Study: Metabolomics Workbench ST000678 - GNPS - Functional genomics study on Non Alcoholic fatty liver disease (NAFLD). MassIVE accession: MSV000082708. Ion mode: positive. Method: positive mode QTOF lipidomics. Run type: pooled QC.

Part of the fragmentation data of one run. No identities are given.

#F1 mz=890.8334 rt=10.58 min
msms = [(575.5029, 469), (577.5118, 366), (590.5217, 303), (591.5222, 775), (592.5338, 294), (593.5461, 656), (602.5278, 313), (603.5282, 661), (617.5460, 378), (872.8681, 999)]

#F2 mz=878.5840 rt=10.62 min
msms = [(576.5071, 160), (577.5172, 542), (578.5216, 999), (579.5245, 924), (580.5374, 139), (581.5406, 135), (603.5349, 253), (604.5380, 750), (605.5410, 762), (861.7809, 98)]

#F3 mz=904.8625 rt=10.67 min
msms = [(575.5009, 58), (601.5179, 127), (602.5217, 410), (603.5288, 682), (604.5377, 861), (605.5413, 999), (606.5538, 365), (607.5567, 420), (631.5594, 93), (887.7979, 187)]

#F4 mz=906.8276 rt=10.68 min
msms = [(603.5262, 51), (604.5327, 95), (605.5369, 120), (606.5430, 147), (607.5521, 122), (608.5632, 49), (609.5635, 42), (633.5718, 23), (889.8112, 25), (906.8303, 999)]

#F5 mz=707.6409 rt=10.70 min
msms = [(59.0622, 186), (369.3613, 26), (384.3694, 13), (386.3670, 13), (630.5368, 17), (690.4395, 9), (690.7023, 50), (690.7238, 19), (690.7603, 35), (707.6450, 999)]

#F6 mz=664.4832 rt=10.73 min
msms = [(175.1490, 34), (369.3522, 999), (440.2160, 51), (495.2609, 55), (496.2727, 109), (552.3303, 69), (608.3840, 53), (608.4043, 85), (629.5546, 52), (664.4907, 91)]

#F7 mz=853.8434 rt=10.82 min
msms = [(551.5001, 322), (552.5051, 579), (579.5320, 463), (580.5362, 999), (608.5619, 34)]

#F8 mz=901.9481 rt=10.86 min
msms = [(599.5014, 70), (601.5141, 413), (602.5212, 999), (602.6315, 72), (603.5361, 379), (604.5350, 601), (606.5347, 56), (606.5890, 53), (627.5196, 57), (884.7715, 191)]

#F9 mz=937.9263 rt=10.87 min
msms = [(88.1131, 999), (89.1163, 82), (579.5285, 79), (591.5718, 44), (592.5763, 69), (638.5663, 40), (920.7987, 35), (934.9056, 55)]

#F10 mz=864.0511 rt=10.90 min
msms = [(563.5412, 518), (564.5455, 953), (577.5039, 68), (577.5259, 172), (578.5203, 344), (589.5538, 428), (590.5577, 999), (604.5393, 120), (846.7816, 86), (846.8110, 193)]

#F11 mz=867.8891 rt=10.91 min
msms = [(579.5321, 654), (580.5361, 999)]

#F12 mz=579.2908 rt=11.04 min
msms = [(301.1404, 999), (579.2904, 171)]

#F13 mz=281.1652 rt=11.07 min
msms = [(121.0274, 33), (149.0237, 618), (150.0258, 865), (151.0278, 999), (206.0898, 107), (207.0932, 189), (281.1654, 246)]

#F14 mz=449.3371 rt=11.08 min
msms = [(59.0634, 458), (102.1257, 30), (449.3391, 999)]

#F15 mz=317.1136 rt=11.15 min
msms = [(256.9689, 241), (317.1133, 999)]

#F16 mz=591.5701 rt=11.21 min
msms = [(71.0917, 12), (175.1013, 8), (281.0144, 6), (291.2346, 6), (309.0411, 7), (448.2610, 18), (574.3866, 19), (574.4071, 32), (574.4412, 9), (591.5690, 999)]

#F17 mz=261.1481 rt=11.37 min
msms = [(98.9772, 999), (99.9849, 133), (200.0578, 283)]

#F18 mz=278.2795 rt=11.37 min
msms = [(98.9749, 383), (121.0274, 32), (149.0221, 902), (158.0140, 999), (159.0014, 98), (205.0854, 351), (217.9945, 43), (218.0278, 43), (218.0676, 245)]

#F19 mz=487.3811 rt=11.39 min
msms = [(88.1097, 620), (102.1302, 179), (165.0879, 365), (177.0890, 189), (203.1038, 303), (219.1370, 210), (245.1451, 416), (427.3553, 618), (427.3757, 366), (445.3660, 999)]

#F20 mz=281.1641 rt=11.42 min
msms = [(122.0307, 41), (149.0228, 551), (150.0253, 879), (151.0282, 999), (205.0875, 43), (206.0880, 107), (207.0926, 239), (281.1637, 313)]

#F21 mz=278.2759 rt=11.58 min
msms = [(54.9894, 36), (98.9755, 343), (121.0302, 52), (149.0233, 999), (158.0123, 885), (205.0865, 393), (218.0382, 91), (218.0708, 141), (236.1682, 41), (261.2412, 34)]

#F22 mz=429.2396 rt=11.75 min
msms = [(149.0947, 84), (163.1104, 198), (165.0907, 999), (175.1120, 73), (177.0919, 120), (191.1057, 110), (205.1214, 156), (219.1362, 102), (401.3446, 95), (429.2406, 718)]

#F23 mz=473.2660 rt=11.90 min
msms = [(59.0627, 123), (88.1139, 41), (301.1450, 24), (357.1473, 33), (371.1585, 38), (412.8897, 20), (413.2687, 399), (414.2726, 82), (415.2721, 38), (473.2623, 999)]

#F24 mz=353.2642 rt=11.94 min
msms = [(74.0981, 279), (75.1011, 116), (127.0874, 17), (128.9524, 12), (248.9765, 43), (251.0979, 10), (290.9434, 11), (294.2267, 11), (311.1837, 12), (353.2653, 999)]

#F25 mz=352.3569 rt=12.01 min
msms = [(74.0978, 879), (352.3568, 999)]

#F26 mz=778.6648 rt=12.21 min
msms = [(221.0483, 155), (369.3539, 29), (461.2926, 68), (473.3299, 248), (489.3274, 34), (725.6122, 94), (743.6201, 953), (760.6517, 42), (761.6346, 125), (778.6585, 999)]

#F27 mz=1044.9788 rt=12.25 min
msms = [(575.5018, 13), (603.5323, 52), (631.5628, 12), (659.5964, 90), (687.6259, 95), (745.7068, 115), (747.7205, 102), (771.7199, 21), (1028.0673, 9), (1044.9843, 999)]

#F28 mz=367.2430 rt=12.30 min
msms = [(88.1131, 999), (89.1161, 350)]
